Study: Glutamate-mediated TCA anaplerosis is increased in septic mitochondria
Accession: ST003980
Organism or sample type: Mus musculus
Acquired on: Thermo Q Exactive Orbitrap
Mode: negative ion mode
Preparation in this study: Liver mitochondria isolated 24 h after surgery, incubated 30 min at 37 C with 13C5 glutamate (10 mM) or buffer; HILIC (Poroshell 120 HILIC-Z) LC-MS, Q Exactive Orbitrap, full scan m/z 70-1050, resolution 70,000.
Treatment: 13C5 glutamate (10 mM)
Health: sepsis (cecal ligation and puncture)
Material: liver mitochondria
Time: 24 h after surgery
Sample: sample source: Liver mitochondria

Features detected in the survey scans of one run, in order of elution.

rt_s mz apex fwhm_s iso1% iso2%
78 302.148 1.7e6 6 12 5
78 240.970 2.4e5 9 - -
78 258.147 2.5e5 5 12 -
78 292.168 2.2e5 12 - -
79 226.120 3.4e5 4 11 -
80 260.126 6.6e5 8 11 -
81 145.062 4.8e6 2 - -
81 242.081 3.7e6 2 11 -
81 131.046 3.0e6 2 5 -
81 321.131 3.4e5 4 11 -
81 124.007 1.7e6 2 - -
81 127.052 1.6e6 2 12 -
81 302.102 4.4e5 4 - -
81 331.129 2.3e5 3 - -
81 260.999 2.0e5 4 - -
82 131.046 3.9e6 3 4 -
82 104.036 2.5e6 3 2 -
82 239.017 1.6e6 4 6 10
82 361.139 9.7e5 3 11 -
82 388.150 7.1e5 3 17 -
82 113.036 6.4e5 4 - -
82 471.153 4.9e5 3 - -
82 253.087 4.5e5 4 14 -
82 272.087 4.5e5 3 - -
82 74.025 3.9e5 5 - -
82 299.098 3.1e5 4 - -
82 334.127 2.6e5 4 - -
82 266.089 2.6e5 4 - -
82 496.121 2.0e5 3 - -
83 402.166 3.2e6 4 13 2
83 128.036 1.9e6 4 7 -
83 236.078 9.5e5 4 9 -
83 313.114 8.0e5 3 10 -
83 134.046 7.3e5 4 - -
83 415.158 3.5e5 3 17 -
83 269.089 3.1e5 4 - -
83 291.132 2.4e5 2 - -
83 345.144 2.3e5 3 - -
83 118.051 4.6e6 2 5 -
83 216.100 4.0e6 2 9 -
